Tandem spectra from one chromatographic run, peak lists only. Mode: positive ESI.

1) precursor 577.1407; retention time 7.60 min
<pre>
114.9733: 24;
186.9458: 21;
240.9596: 100;
241.9594: 34;
323.1812: 19;
371.1615: 22;
409.1399: 23;
411.1411: 21;
574.8985: 29;
575.4012: 27
</pre>

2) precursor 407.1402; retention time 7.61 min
<pre>
133.0280: 29;
134.0289: 15;
163.0377: 100;
164.0429: 16;
181.0528: 18;
183.0268: 29;
283.0944: 10;
295.1481: 22;
296.1505: 15;
365.2452: 12
</pre>

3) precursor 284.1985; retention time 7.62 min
<pre>
98.9811: 85;
102.0900: 83;
103.0982: 83;
135.1162: 83;
155.0822: 85;
158.1433: 83;
191.1664: 83;
198.1835: 100;
243.1034: 98;
258.1982: 94
</pre>

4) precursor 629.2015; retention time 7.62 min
<pre>
107.0848: 71;
216.9870: 77;
326.1357: 72;
327.1140: 73;
333.1459: 87;
357.2756: 73;
388.1651: 100;
417.2752: 97;
435.2663: 73;
569.3909: 99
</pre>

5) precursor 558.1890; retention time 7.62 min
<pre>
122.0684: 30;
159.0782: 30;
236.9673: 29;
267.1134: 29;
334.1157: 32;
336.1423: 36;
420.0137: 30;
446.2524: 100;
447.2544: 38;
448.2579: 45
</pre>

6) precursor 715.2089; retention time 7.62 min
<pre>
244.1721: 39;
257.1663: 55;
277.1468: 76;
329.1871: 42;
349.1731: 59;
450.2839: 39;
461.2987: 44;
537.4013: 64;
655.4181: 100;
656.4266: 60
</pre>

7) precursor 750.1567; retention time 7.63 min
<pre>
653.3178: 7;
693.3453: 18;
694.3428: 11;
695.3447: 9;
696.3525: 4;
709.3787: 100;
710.3809: 57;
711.3749: 53;
712.3796: 22;
713.3752: 7
</pre>

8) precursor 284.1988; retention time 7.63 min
<pre>
100.0713: 29;
102.0914: 100;
123.9337: 51;
130.1199: 35;
172.1670: 51;
180.0692: 46;
193.8728: 53;
238.1454: 46;
263.2890: 26;
281.1837: 46
</pre>

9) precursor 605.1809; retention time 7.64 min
<pre>
161.9149: 13;
297.0609: 11;
401.0060: 14;
420.1935: 12;
506.3642: 12;
518.8369: 13;
537.3891: 100;
538.3913: 44;
539.3878: 18;
603.4180: 12
</pre>

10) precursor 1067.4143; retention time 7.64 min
<pre>
426.2327: 13;
467.2069: 12;
537.4111: 25;
538.3969: 11;
549.3331: 14;
550.3745: 11;
551.4123: 18;
553.3689: 100;
554.3705: 39;
555.3688: 18
</pre>

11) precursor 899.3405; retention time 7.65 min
<pre>
227.1824: 6;
383.2909: 7;
385.2379: 8;
386.2349: 7;
386.2697: 7;
537.3904: 100;
537.4891: 8;
538.3959: 56;
539.3950: 15;
540.4064: 7
</pre>

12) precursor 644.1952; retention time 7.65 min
<pre>
121.0136: 39;
133.1051: 28;
147.1171: 78;
153.0020: 29;
235.0498: 100;
291.1095: 62;
347.1759: 84;
441.2938: 60;
442.2942: 40;
584.3868: 35
</pre>

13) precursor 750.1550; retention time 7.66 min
<pre>
387.2086: 8;
654.3270: 8;
693.3469: 33;
694.3434: 11;
695.3477: 10;
696.3444: 8;
709.3782: 100;
710.3832: 58;
711.3766: 66;
712.3803: 26
</pre>

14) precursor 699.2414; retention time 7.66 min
<pre>
100.8554: 88;
175.1200: 81;
195.1135: 88;
297.1637: 78;
340.3445: 94;
532.4252: 75;
563.3699: 100;
591.4023: 84;
633.4592: 81;
636.3880: 75
</pre>

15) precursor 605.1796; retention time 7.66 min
<pre>
199.0082: 17;
239.0984: 17;
286.1481: 20;
323.1450: 20;
417.9972: 23;
537.3884: 100;
538.3926: 51;
539.3933: 32;
601.4736: 18;
603.4404: 25
</pre>

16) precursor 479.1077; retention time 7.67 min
<pre>
110.9981: 54;
169.1043: 68;
185.0981: 75;
191.0179: 65;
277.7467: 82;
288.1548: 100;
350.2187: 81;
416.2656: 54;
462.4310: 74;
477.2538: 68
</pre>

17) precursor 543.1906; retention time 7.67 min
<pre>
162.9574: 40;
180.9475: 42;
232.9951: 35;
289.0914: 38;
311.2987: 38;
403.1478: 50;
404.1406: 32;
459.3247: 32;
539.4157: 41;
540.3937: 100
</pre>

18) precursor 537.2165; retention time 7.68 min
<pre>
193.0474: 24;
211.0580: 22;
361.1708: 23;
369.2019: 100;
370.2087: 20;
371.2115: 19;
423.2006: 20;
475.2962: 49;
535.3139: 34;
537.2101: 27
</pre>

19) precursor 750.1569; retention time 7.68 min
<pre>
251.0851: 6;
653.3080: 6;
693.3492: 28;
694.3495: 14;
695.3427: 12;
696.3478: 6;
709.3776: 100;
710.3762: 58;
711.3746: 56;
712.3818: 26
</pre>

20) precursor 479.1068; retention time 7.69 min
<pre>
95.0856: 100;
100.9850: 82;
211.2061: 71;
232.8397: 29;
251.0555: 67;
347.2521: 65;
382.0714: 33;
462.2888: 73;
476.2751: 84;
477.3398: 59
</pre>

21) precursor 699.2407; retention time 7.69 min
<pre>
117.0910: 69;
121.0676: 71;
297.2935: 60;
311.2927: 100;
313.2184: 54;
317.1511: 52;
407.2466: 54;
621.4556: 72;
641.4102: 59;
643.4115: 64
</pre>

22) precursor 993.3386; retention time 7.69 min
<pre>
143.0183: 11;
307.1105: 11;
455.4036: 11;
475.3026: 12;
479.2707: 41;
480.2688: 30;
520.4827: 12;
537.3917: 100;
538.3895: 57;
991.6524: 11
</pre>

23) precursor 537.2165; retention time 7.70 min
<pre>
121.0649: 19;
145.0129: 15;
149.0618: 16;
211.0624: 19;
229.0472: 15;
369.2042: 100;
370.2104: 23;
430.0952: 16;
499.1831: 15;
535.3196: 25
</pre>

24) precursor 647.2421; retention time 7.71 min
<pre>
147.1153: 79;
183.0613: 36;
235.0491: 51;
284.1473: 67;
291.1115: 76;
347.1750: 100;
396.2710: 61;
441.2887: 69;
590.3981: 88;
591.4011: 40
</pre>

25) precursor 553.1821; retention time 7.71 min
<pre>
131.0796: 29;
167.0667: 26;
185.0781: 90;
225.0766: 34;
379.2063: 42;
438.2252: 39;
439.2309: 41;
550.3418: 97;
550.6256: 25;
551.3505: 100
</pre>

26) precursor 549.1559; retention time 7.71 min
<pre>
161.0599: 29;
167.0695: 35;
179.0696: 86;
185.0791: 100;
197.0771: 41;
207.0609: 29;
225.0732: 64;
439.2256: 59;
489.3145: 30;
493.2629: 38
</pre>

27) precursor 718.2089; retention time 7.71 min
<pre>
249.1065: 57;
259.0941: 60;
277.1073: 69;
306.1661: 52;
486.2836: 43;
537.3698: 45;
598.4041: 45;
658.4271: 70;
659.4137: 54;
716.4378: 100
</pre>

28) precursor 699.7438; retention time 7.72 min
<pre>
172.0624: 85;
192.9730: 82;
217.0984: 100;
257.1278: 87;
276.1268: 84;
549.3359: 85;
591.3463: 91;
638.4527: 90;
643.4131: 87;
691.2808: 96
</pre>

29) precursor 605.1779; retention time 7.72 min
<pre>
105.0718: 16;
172.0806: 16;
205.1274: 16;
269.1632: 16;
348.3475: 15;
537.3878: 100;
537.4673: 19;
538.3924: 57;
539.4022: 21;
603.4041: 22
</pre>

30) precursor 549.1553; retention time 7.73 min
<pre>
151.0740: 53;
161.0576: 55;
179.0691: 40;
185.0814: 49;
189.0567: 38;
207.0632: 64;
225.0746: 100;
377.1920: 42;
439.2248: 35;
489.3177: 72
</pre>

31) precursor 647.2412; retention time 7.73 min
<pre>
147.1147: 44;
235.0490: 39;
236.0587: 21;
284.1488: 27;
291.1146: 86;
292.1142: 22;
347.1766: 100;
441.2900: 59;
590.4073: 37;
591.3984: 25
</pre>

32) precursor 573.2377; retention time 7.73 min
<pre>
240.9568: 64;
376.1608: 53;
409.1435: 68;
461.2950: 88;
463.2382: 100;
464.2319: 67;
474.1887: 53;
487.2842: 52;
487.3589: 58;
571.3562: 52
</pre>

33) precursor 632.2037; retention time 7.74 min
<pre>
159.0796: 33;
187.0716: 44;
205.0841: 56;
209.0803: 27;
251.0884: 100;
262.1393: 28;
269.1020: 35;
519.2894: 27;
575.3474: 49;
630.4036: 30
</pre>

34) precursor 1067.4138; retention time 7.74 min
<pre>
225.0731: 13;
490.3227: 11;
537.3927: 8;
549.3349: 100;
550.3402: 58;
551.3453: 30;
551.4122: 9;
552.3525: 9;
553.3708: 62;
554.3621: 14
</pre>

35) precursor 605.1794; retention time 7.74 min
<pre>
200.1440: 15;
250.1451: 16;
260.1205: 17;
269.1469: 15;
323.1561: 15;
429.2784: 14;
537.3925: 100;
538.3943: 60;
539.3986: 38;
602.3765: 16
</pre>

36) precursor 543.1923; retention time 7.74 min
<pre>
133.0702: 39;
166.9397: 26;
179.0702: 29;
189.0524: 38;
225.0783: 42;
327.1247: 27;
331.1326: 36;
332.2200: 34;
540.3929: 100;
541.3947: 59
</pre>

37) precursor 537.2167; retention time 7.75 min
<pre>
105.0166: 25;
131.0590: 23;
273.9219: 23;
282.3158: 23;
322.7083: 25;
329.7323: 23;
369.2042: 100;
370.2132: 63;
383.1773: 24;
466.4881: 29
</pre>

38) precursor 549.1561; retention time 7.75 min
<pre>
133.0640: 34;
161.0584: 50;
179.0696: 46;
189.0551: 26;
207.0655: 74;
225.0746: 100;
226.0803: 21;
377.1911: 35;
437.2160: 25;
489.3167: 72
</pre>

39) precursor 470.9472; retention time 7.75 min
<pre>
116.0521: 32;
145.9172: 6;
172.1143: 100;
173.1135: 16;
174.1168: 6;
190.0397: 5;
271.0242: 6;
286.0340: 5;
288.0295: 7;
469.4373: 6
</pre>

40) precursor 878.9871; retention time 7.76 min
<pre>
116.0526: 18;
128.1424: 8;
172.1149: 63;
173.1182: 8;
286.0339: 7;
288.0323: 4;
471.1028: 100;
472.1056: 37;
473.1010: 47;
474.1009: 12
</pre>

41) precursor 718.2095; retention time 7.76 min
<pre>
231.1029: 36;
242.1526: 63;
288.1595: 46;
298.1375: 40;
537.4005: 38;
656.4207: 33;
658.4202: 100;
659.4296: 64;
715.4428: 43;
716.4304: 50
</pre>

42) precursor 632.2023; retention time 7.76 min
<pre>
174.1283: 24;
205.0861: 72;
216.1314: 25;
233.0804: 33;
251.0914: 100;
252.0931: 34;
460.2581: 56;
516.3138: 31;
572.3838: 88;
575.3604: 32
</pre>

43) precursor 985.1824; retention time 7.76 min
<pre>
116.0523: 35;
128.1423: 8;
172.1138: 88;
174.1182: 10;
286.0350: 9;
288.0340: 11;
471.1035: 100;
472.1039: 43;
473.1022: 73;
474.1035: 10
</pre>

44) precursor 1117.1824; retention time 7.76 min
<pre>
116.0521: 16;
172.1148: 44;
286.0310: 11;
471.1022: 100;
472.1074: 22;
473.0997: 61;
474.0979: 13;
475.1026: 8;
537.3901: 35;
538.3969: 12
</pre>

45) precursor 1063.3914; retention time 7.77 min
<pre>
207.0654: 7;
225.0762: 9;
377.1887: 7;
489.3193: 9;
546.3844: 9;
549.3378: 100;
550.3394: 43;
551.3502: 36;
552.3514: 10;
553.3640: 9
</pre>

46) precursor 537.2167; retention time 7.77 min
<pre>
123.0402: 17;
191.0098: 16;
273.1456: 17;
285.8790: 15;
369.2088: 100;
370.1998: 18;
393.4496: 20;
419.7165: 15;
464.8698: 17;
521.2109: 23
</pre>

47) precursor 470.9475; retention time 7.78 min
<pre>
116.0541: 50;
128.0622: 7;
161.0601: 7;
163.0351: 9;
166.9040: 7;
172.1146: 100;
172.9750: 7;
174.1100: 8;
286.0316: 7;
318.0067: 7
</pre>

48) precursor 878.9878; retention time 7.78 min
<pre>
116.0525: 12;
172.1153: 45;
173.1156: 7;
268.0254: 5;
286.0371: 7;
471.1032: 100;
472.1087: 17;
473.1017: 43;
474.1006: 10;
475.0984: 5
</pre>

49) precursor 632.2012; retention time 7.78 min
<pre>
161.0588: 33;
216.1373: 38;
244.1334: 62;
251.0911: 82;
293.1720: 48;
460.2641: 42;
516.3339: 28;
572.3893: 100;
573.4014: 45;
630.3990: 52
</pre>

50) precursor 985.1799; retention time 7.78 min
<pre>
116.0515: 15;
172.1140: 38;
173.1131: 8;
286.0330: 8;
288.0271: 6;
471.1033: 100;
472.1067: 15;
473.1030: 42;
474.1054: 12;
475.0995: 14
</pre>

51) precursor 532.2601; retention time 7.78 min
<pre>
121.0591: 22;
139.0722: 37;
143.0139: 100;
144.0208: 30;
145.0069: 22;
167.0710: 26;
216.9873: 21;
529.4010: 46;
530.3614: 22;
530.4092: 48
</pre>

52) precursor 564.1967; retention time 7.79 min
<pre>
128.0739: 39;
212.1272: 66;
258.1375: 84;
259.1396: 38;
370.2560: 100;
392.2343: 62;
451.2296: 43;
453.2637: 36;
482.3790: 90;
504.3636: 100
</pre>

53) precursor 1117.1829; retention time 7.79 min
<pre>
116.0520: 17;
172.1144: 45;
286.0318: 11;
471.1009: 100;
472.1045: 29;
473.1009: 54;
474.1043: 12;
537.3921: 48;
538.3989: 15;
539.3931: 8
</pre>

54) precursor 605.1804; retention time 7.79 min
<pre>
142.0439: 17;
172.1253: 17;
265.1396: 19;
279.0886: 17;
311.1571: 24;
537.3926: 100;
538.3974: 68;
539.3954: 24;
540.3835: 19;
603.4036: 29
</pre>

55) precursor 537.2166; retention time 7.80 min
<pre>
220.1180: 15;
246.0140: 17;
250.0669: 15;
369.2045: 100;
370.2118: 53;
423.2306: 15;
442.1662: 18;
500.0650: 15;
510.2326: 19;
534.4393: 15
</pre>

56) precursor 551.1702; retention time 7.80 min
<pre>
139.0749: 47;
167.0698: 52;
185.0793: 73;
207.0618: 43;
225.0734: 98;
379.2108: 48;
437.2096: 61;
490.3185: 47;
491.3310: 55;
549.3393: 100
</pre>

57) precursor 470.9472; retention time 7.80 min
<pre>
116.0529: 100;
123.9072: 19;
167.0697: 20;
172.0679: 18;
172.1128: 93;
173.1161: 18;
174.1106: 23;
204.0830: 34;
298.1118: 19;
469.3738: 21
</pre>

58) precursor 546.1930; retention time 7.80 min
<pre>
133.0669: 36;
179.0712: 70;
207.0640: 57;
225.0785: 97;
434.2527: 100;
437.2112: 40;
489.3146: 45;
543.3902: 50;
543.4229: 50;
544.3672: 67
</pre>

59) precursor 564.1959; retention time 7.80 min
<pre>
212.1276: 38;
240.1242: 24;
258.1334: 100;
259.1347: 35;
370.2491: 71;
371.2667: 25;
393.2382: 31;
482.3825: 63;
504.3544: 70;
505.3615: 42
</pre>

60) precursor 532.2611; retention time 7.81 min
<pre>
105.0149: 26;
115.0215: 56;
143.0150: 100;
161.0223: 21;
168.0786: 21;
207.0364: 21;
219.1859: 24;
529.3148: 31;
529.4006: 39;
530.4097: 22
</pre>

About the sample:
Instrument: maXis
Study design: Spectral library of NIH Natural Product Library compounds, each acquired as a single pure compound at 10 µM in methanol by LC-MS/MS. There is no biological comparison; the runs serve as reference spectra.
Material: natural product library compound MLS001049111
Run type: standard
Method: Bruker maXis qTOF, positive ESI, C18 reversed phase LC-MS/MS
Study: NIH Natural Products Library
MassIVE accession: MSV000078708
